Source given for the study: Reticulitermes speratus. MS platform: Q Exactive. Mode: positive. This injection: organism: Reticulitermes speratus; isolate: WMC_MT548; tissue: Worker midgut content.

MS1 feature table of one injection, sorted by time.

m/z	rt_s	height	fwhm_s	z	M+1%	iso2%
223.0636	3552	3.1e4	28	-	-	-
529.8580	3552	2.8e4	129	-	-	-
287.2050	3552	2.8e4	271	-	-	-
378.0195	3554	1.1e5	329	-	-	-
364.9863	3554	1.0e5	367	-	-	-
537.7468	3554	8.7e4	229	-	-	-
470.8116	3554	4.7e4	24	-	-	-
292.1535	3554	3.9e4	251	-	-	-
484.8977	3554	3.7e4	92	-	-	-
328.0815	3554	2.9e4	41	-	-	-
516.0545	3554	2.4e4	51	-	-	-
286.2012	3554	2.4e4	77	-	-	-
435.0769	3557	3.2e4	345	-	-	-
251.0469	3557	3.1e4	133	-	-	-
436.3422	3557	3.0e4	22	-	-	-
338.9909	3557	2.5e4	28	-	-	-
377.0184	3559	1.2e5	365	-	-	-
581.8301	3559	8.4e4	257	-	-	-
226.1801	3559	3.5e4	71	-	-	-
420.9889	3559	3.1e4	153	-	-	-
558.1018	3559	2.5e4	43	-	-	-
381.0187	3559	2.4e4	35	-	-	-
350.0602	3559	2.4e4	114	-	-	-
273.2060	3559	2.4e4	13	-	-	-
422.1029	3561	7.1e4	445	-	-	-
487.8723	3561	3.8e4	58	-	-	-
292.1329	3561	2.7e4	94	-	-	-
379.9795	3561	2.5e4	282	-	-	-
363.9674	3563	8.1e4	264	-	-	-
232.9676	3563	3.7e4	13	-	-	-
405.9257	3563	2.9e4	35	-	-	-
500.0415	3563	2.8e4	18	-	-	-
354.9329	3563	2.7e4	302	-	-	-
399.3469	3563	2.5e4	24	-	-	-
483.4086	3563	2.5e4	364	-	-	-
304.2299	3565	8.8e4	725	-	-	-
468.8456	3565	8.4e4	338	-	-	-
406.9727	3565	2.4e4	77	-	-	-
